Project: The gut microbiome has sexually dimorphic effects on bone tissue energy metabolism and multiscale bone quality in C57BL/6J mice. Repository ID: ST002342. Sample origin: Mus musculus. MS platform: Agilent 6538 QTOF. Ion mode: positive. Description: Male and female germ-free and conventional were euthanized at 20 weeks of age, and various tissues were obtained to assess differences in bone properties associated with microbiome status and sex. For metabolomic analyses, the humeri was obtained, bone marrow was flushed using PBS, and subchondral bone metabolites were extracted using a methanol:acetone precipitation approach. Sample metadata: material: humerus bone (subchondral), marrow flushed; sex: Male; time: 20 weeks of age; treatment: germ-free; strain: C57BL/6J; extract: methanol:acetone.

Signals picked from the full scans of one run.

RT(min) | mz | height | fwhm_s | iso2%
17.49 | 425.210 | 1.1e3 | 8 | -
17.51 | 161.977 | 1.5e3 | 20 | -
17.51 | 420.839 | 1.2e3 | 7 | -
17.51 | 162.916 | 8.4e2 | 14 | -
17.53 | 294.896 | 2.2e3 | 339 | -
17.53 | 120.952 | 2.0e3 | 12 | -
17.56 | 176.986 | 1.3e3 | 22 | -
17.56 | 201.883 | 1.2e3 | 23 | -
17.58 | 126.124 | 2.4e3 | 94 | -
17.58 | 158.959 | 1.5e3 | 16 | -
17.60 | 305.154 | 1.3e3 | 7 | -
17.62 | 149.042 | 1.4e3 | 14 | -
17.62 | 110.974 | 1.3e3 | 16 | -
17.62 | 243.936 | 1.3e3 | 22 | -
17.65 | 126.965 | 1.9e3 | 19 | -
17.65 | 134.093 | 1.5e3 | 15 | -
17.67 | 215.119 | 1.2e3 | 16 | -
17.67 | 150.123 | 1.1e3 | 7 | -
17.67 | 183.971 | 1.0e3 | 8 | -
17.72 | 136.996 | 5.4e3 | 19 | -
17.72 | 141.957 | 4.2e3 | 22 | -
17.72 | 168.933 | 3.6e3 | 263 | -
17.72 | 205.905 | 1.2e3 | 25 | -
17.74 | 114.914 | 1.8e3 | 30 | -
17.74 | 100.074 | 1.4e3 | 8 | -
17.74 | 150.929 | 1.1e3 | 7 | -
17.76 | 147.028 | 3.9e3 | 244 | -
17.76 | 158.972 | 2.3e3 | 35 | -
17.76 | 120.949 | 1.9e3 | 16 | -
17.76 | 425.210 | 1.2e3 | 10 | -
17.76 | 116.947 | 1.0e3 | 16 | -
17.76 | 239.158 | 1.0e3 | 15 | -
17.76 | 215.083 | 9.4e2 | 11 | -
17.78 | 111.011 | 1.5e3 | 20 | -
17.78 | 130.155 | 1.0e3 | 20 | -
17.83 | 193.972 | 1.7e3 | 34 | -
17.85 | 111.943 | 2.6e3 | 27 | -
17.85 | 1521.956 | 1.2e3 | 75 | -
17.87 | 105.940 | 1.8e3 | 59 | -
17.87 | 164.925 | 1.4e3 | 12 | -
17.92 | 110.974 | 1.7e3 | 25 | -
17.92 | 111.965 | 1.3e3 | 10 | -
17.94 | 102.937 | 2.3e3 | 23 | -
17.94 | 243.936 | 1.2e3 | 10 | -
17.97 | 105.008 | 1.5e3 | 18 | -
17.97 | 215.119 | 1.4e3 | 11 | -
17.97 | 133.004 | 1.3e3 | 50 | -
17.97 | 296.888 | 9.9e2 | 8 | -
18.01 | 120.949 | 1.9e3 | 18 | -
18.01 | 140.919 | 1.4e3 | 14 | -
18.01 | 178.024 | 1.4e3 | 42 | -
18.01 | 239.158 | 1.2e3 | 15 | -
18.03 | 150.912 | 1.1e3 | 16 | -
18.03 | 196.962 | 9.4e2 | 12 | -
18.06 | 183.971 | 1.2e3 | 12 | -
18.08 | 134.988 | 2.0e3 | 16 | -
18.08 | 218.915 | 1.3e3 | 15 | -
18.10 | 128.960 | 1.8e3 | 19 | -
18.10 | 245.095 | 1.6e3 | 22 | -
18.10 | 204.884 | 1.2e3 | 10 | -
18.10 | 156.957 | 1.1e3 | 12 | -
18.12 | 100.074 | 2.2e3 | 12 | -
18.12 | 106.062 | 1.9e3 | 49 | -
18.12 | 137.106 | 1.5e3 | 18 | -
18.12 | 369.345 | 1.1e3 | 12 | -
18.15 | 239.234 | 1.1e3 | 14 | -
18.15 | 140.915 | 1.0e3 | 14 | -
18.19 | 138.961 | 1.4e3 | 34 | -
18.19 | 295.188 | 1.1e3 | 42 | -
18.21 | 137.000 | 5.8e3 | 19 | -
18.21 | 243.936 | 1.1e3 | 12 | -
18.24 | 120.968 | 5.7e3 | 84 | -
18.24 | 174.143 | 4.0e3 | 74 | -
18.24 | 99.998 | 2.1e3 | 285 | -
18.24 | 102.940 | 2.1e3 | 14 | -
18.24 | 102.951 | 2.1e3 | 104 | -
18.24 | 105.008 | 1.8e3 | 18 | -
18.24 | 297.164 | 1.3e3 | 22 | -
18.26 | 217.103 | 4.7e3 | 87 | -
18.26 | 226.901 | 2.0e3 | 117 | -
18.28 | 224.909 | 1.3e3 | 20 | -
18.31 | 301.134 | 2.0e3 | 60 | -
18.31 | 266.954 | 1.4e3 | 46 | -
18.33 | 183.971 | 1.6e3 | 10 | -
18.33 | 105.940 | 1.4e3 | 19 | -
18.35 | 120.949 | 2.2e3 | 25 | -
18.35 | 161.977 | 2.2e3 | 133 | -
18.35 | 250.174 | 1.3e3 | 20 | -
18.35 | 172.856 | 1.3e3 | 11 | -
18.35 | 248.893 | 1.1e3 | 23 | -
18.37 | 132.099 | 1.3e3 | 12 | -
18.40 | 149.935 | 1.3e3 | 7 | -
18.42 | 130.982 | 2.2e3 | 35 | -
18.42 | 1559.912 | 1.6e3 | 257 | -
18.44 | 118.907 | 2.7e3 | 12 | -
18.44 | 111.940 | 1.8e3 | 18 | -
18.44 | 158.959 | 1.7e3 | 14 | -
18.44 | 126.062 | 1.6e3 | 11 | -
18.46 | 158.972 | 2.3e3 | 15 | -
18.46 | 240.953 | 2.2e3 | 74 | -
18.46 | 120.078 | 1.3e3 | 8 | -
18.51 | 164.992 | 3.4e3 | 150 | -
18.51 | 110.970 | 1.5e3 | 26 | -
18.51 | 150.912 | 1.5e3 | 14 | -
18.51 | 191.938 | 1.4e3 | 27 | -
18.58 | 140.915 | 1.5e3 | 14 | -
18.58 | 121.968 | 1.2e3 | 15 | -
18.60 | 124.012 | 2.6e3 | 193 | -
18.60 | 113.939 | 1.3e3 | 26 | -
18.60 | 110.067 | 1.1e3 | 11 | -
18.62 | 192.937 | 6.0e3 | 188 | -
18.62 | 1543.937 | 1.2e3 | 29 | -
18.65 | 111.965 | 2.1e3 | 42 | -
18.65 | 266.954 | 1.8e3 | 22 | -
18.65 | 133.004 | 1.7e3 | 29 | -
18.67 | 110.956 | 2.4e3 | 19 | -
18.67 | 130.978 | 1.8e3 | 7 | -
18.67 | 148.906 | 1.7e3 | 93 | -
18.67 | 305.154 | 1.4e3 | 10 | -
18.69 | 174.148 | 3.2e3 | 10 | -
18.69 | 142.958 | 1.8e3 | 15 | -
18.71 | 108.957 | 4.0e3 | 119 | -
18.71 | 158.976 | 2.7e3 | 45 | -
18.71 | 245.095 | 1.8e3 | 34 | -
18.71 | 108.077 | 1.4e3 | 14 | -
18.78 | 236.851 | 1.5e3 | 23 | -
18.81 | 150.929 | 2.4e3 | 15 | -
18.81 | 102.951 | 2.3e3 | 20 | -
18.81 | 120.952 | 2.0e3 | 30 | -
18.81 | 105.940 | 1.6e3 | 16 | -
18.81 | 149.935 | 1.1e3 | 11 | -
18.83 | 166.936 | 3.9e3 | 200 | -
18.83 | 111.940 | 2.7e3 | 5 | -
18.85 | 158.972 | 2.6e3 | 18 | -
18.85 | 226.906 | 1.9e3 | 18 | -
18.85 | 132.063 | 1.8e3 | 172 | -
18.87 | 175.915 | 3.9e3 | 158 | -
18.87 | 208.906 | 1.6e3 | 20 | -
18.90 | 146.077 | 1.8e3 | 68 | -
18.90 | 111.011 | 1.7e3 | 42 | -
18.92 | 116.992 | 2.7e3 | 206 | -
18.92 | 150.933 | 2.0e3 | 63 | -
18.92 | 130.978 | 1.9e3 | 19 | -
18.94 | 191.938 | 2.0e3 | 31 | -
18.94 | 132.936 | 1.5e3 | 26 | -
18.94 | 114.088 | 1.2e3 | 18 | -
18.96 | 115.975 | 4.6e3 | 97 | -
18.96 | 109.987 | 2.8e3 | 218 | -
18.96 | 246.857 | 2.7e3 | 93 | -
18.96 | 123.054 | 2.6e3 | 90 | -
18.96 | 126.961 | 2.3e3 | 25 | -
18.96 | 123.027 | 1.5e3 | 106 | -
18.96 | 266.954 | 1.2e3 | 22 | -
18.99 | 116.973 | 4.5e3 | 174 | -
18.99 | 133.924 | 3.0e3 | 98 | -
18.99 | 150.912 | 2.4e3 | 45 | -
19.01 | 122.946 | 5.7e3 | 259 | -
19.01 | 138.097 | 2.0e3 | 12 | -
19.01 | 209.978 | 1.2e3 | 10 | -
19.03 | 110.941 | 5.1e3 | 195 | -
19.03 | 116.928 | 4.2e3 | 102 | -
19.03 | 137.962 | 3.4e3 | 72 | -
19.03 | 193.923 | 3.4e3 | 11 | -
19.03 | 128.948 | 3.3e3 | 93 | -
19.05 | 230.884 | 4.9e3 | 181 | -
19.05 | 162.916 | 1.4e3 | 14 | -
19.05 | 162.903 | 1.3e3 | 7 | -
19.05 | 250.174 | 1.2e3 | 18 | -
19.05 | 177.000 | 1.2e3 | 12 | -
19.08 | 110.005 | 3.7e3 | 117 | -
19.08 | 134.988 | 1.8e3 | 69 | -
19.08 | 100.074 | 1.4e3 | 37 | -
19.08 | 120.903 | 1.3e3 | 20 | -
19.08 | 1543.937 | 1.1e3 | 16 | -
19.10 | 158.946 | 2.1e3 | 94 | -
19.12 | 114.955 | 3.8e3 | 97 | -
19.12 | 301.134 | 1.9e3 | 29 | -
19.12 | 110.970 | 1.6e3 | 34 | -
19.12 | 369.345 | 1.3e3 | 5 | -
19.15 | 245.095 | 1.4e3 | 50 | -
19.17 | 220.932 | 2.9e3 | 173 | -
19.17 | 107.006 | 2.8e3 | 189 | -
19.17 | 105.008 | 1.7e3 | 48 | -
19.17 | 116.947 | 1.2e3 | 12 | -
19.17 | 215.119 | 1.1e3 | 15 | -
19.21 | 124.963 | 5.1e3 | 222 | -
19.21 | 144.990 | 1.1e3 | 7 | -
19.24 | 111.965 | 1.5e3 | 19 | -
19.26 | 125.984 | 2.3e3 | 106 | -
19.26 | 111.011 | 1.6e3 | 16 | -
19.26 | 121.968 | 1.5e3 | 34 | -
19.26 | 123.077 | 1.5e3 | 11 | -
19.28 | 132.899 | 3.9e3 | 57 | -
19.28 | 126.965 | 2.1e3 | 38 | -
19.28 | 239.158 | 1.2e3 | 8 | -
19.30 | 120.949 | 1.7e3 | 14 | -
19.30 | 1521.953 | 1.5e3 | 69 | -
19.30 | 236.851 | 1.2e3 | 16 | -
19.33 | 172.861 | 1.6e3 | 29 | -
19.33 | 204.884 | 1.4e3 | 12 | -
